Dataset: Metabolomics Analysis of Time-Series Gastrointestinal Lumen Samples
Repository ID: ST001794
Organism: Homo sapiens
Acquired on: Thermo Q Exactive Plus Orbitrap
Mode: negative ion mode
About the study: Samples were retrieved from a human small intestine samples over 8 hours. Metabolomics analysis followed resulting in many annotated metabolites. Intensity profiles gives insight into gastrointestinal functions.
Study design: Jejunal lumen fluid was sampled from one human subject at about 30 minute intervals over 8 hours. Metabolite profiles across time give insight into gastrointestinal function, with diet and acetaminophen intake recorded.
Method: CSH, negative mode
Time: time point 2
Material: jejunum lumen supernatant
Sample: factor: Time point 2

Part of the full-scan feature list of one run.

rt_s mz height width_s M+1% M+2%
723 447.218 7.2e4 8 - -
723 423.275 5.8e4 6 - -
723 619.460 3.2e5 17 46 -
723 1073.843 2.4e5 7 - -
723 1002.808 2.4e5 3 - -
723 891.676 2.1e5 2 - -
723 1001.804 2.1e5 5 - -
723 357.282 1.7e5 4 - -
723 265.147 1.6e5 7 - -
723 885.935 1.5e5 4 - -
723 339.199 1.4e5 5 - -
723 226.053 1.3e5 14 - -
723 511.016 8.3e4 4 - -
723 322.966 7.2e4 6 - -
723 395.290 6.5e4 5 - -
723 458.940 6.3e4 3 - -
723 158.970 6.1e4 3 - -
724 266.962 1.8e5 8 - -
724 402.937 7.4e4 5 - -
724 412.966 7.8e4 14 - -
724 242.984 6.3e4 5 - -
724 282.975 6.1e4 9 - -
725 1055.870 2.0e5 5 - -
725 1013.823 1.8e5 5 - -
725 116.927 1.4e5 3 - -
725 154.995 1.3e5 6 - -
725 142.022 7.4e4 7 - -
725 186.038 5.7e4 7 - -
726 439.282 3.5e5 18 - -
726 211.227 3.1e5 4 - -
726 212.926 2.8e5 5 - -
726 333.262 2.3e5 5 - -
726 820.640 2.2e5 4 - -
726 220.019 2.1e5 6 - -
726 274.180 2.0e5 8 - -
726 483.327 1.9e5 2 - -
726 441.280 1.4e5 5 - -
726 391.146 1.2e5 10 - -
726 143.990 1.8e5 6 - -
727 304.210 1.6e5 5 - -
727 435.340 7.3e4 6 - -
727 393.171 7.1e4 3 - -
727 320.934 6.1e4 16 - -
727 121.028 2.7e5 24 - -
727 417.303 1.3e5 11 - -
727 215.081 1.3e5 4 - -
728 1074.845 1.9e5 10 - -
728 927.983 1.6e5 2 45 -
728 228.069 6.0e4 2 - -
729 468.969 7.3e4 3 - -
729 236.104 6.2e4 6 - -
729 374.942 5.6e4 3 - -
730 268.116 6.2e4 4 - -
731 1056.873 2.0e5 6 - -
731 1014.825 1.5e5 4 - -
731 287.197 1.2e5 4 - -
732 1115.890 4.1e5 6 108 55
732 129.091 3.1e5 39 - -
732 365.266 2.4e5 28 - -
732 198.974 1.6e5 5 - -
732 1370.130 1.4e5 2 - -
732 971.033 1.3e5 3 - -
732 269.248 7.2e4 2 - -
732 423.276 7.1e4 5 - -
732 445.352 6.4e4 5 - -
732 369.996 5.8e4 4 - -
733 402.937 7.1e4 4 - -
733 370.243 3.0e5 14 - -
733 1055.869 2.7e5 4 - -
733 435.340 1.6e5 3 - -
733 304.210 1.4e5 3 - -
733 409.304 5.8e4 3 - -
734 417.321 1.9e5 10 - -
734 394.262 1.4e5 12 - -
734 444.983 1.4e5 12 - -
734 339.199 1.2e5 4 - -
734 286.035 5.5e4 4 - -
734 171.138 3.6e5 56 - -
734 212.104 1.2e5 10 - -
735 256.235 4.1e5 57 - -
735 297.152 2.8e5 21 - -
735 184.097 1.8e5 3 - -
735 212.052 2.7e5 14 - -
735 281.248 2.5e5 31 - -
735 405.303 1.5e5 3 - -
735 132.055 1.2e5 4 - -
735 425.337 1.2e5 10 - -
735 387.061 6.4e4 3 - -
736 215.081 1.2e5 5 - -
736 1012.076 6.7e4 3 - -
736 577.413 2.2e5 5 - -
736 352.212 1.9e5 3 - -
736 221.154 1.3e5 14 - -
736 236.104 1.2e5 12 - -
736 347.010 1.2e5 15 - -
736 407.187 6.8e4 7 - -
736 273.181 5.5e4 5 - -
737 213.014 1.4e5 4 - -
737 282.975 1.3e5 5 - -
737 150.000 1.2e5 10 - -
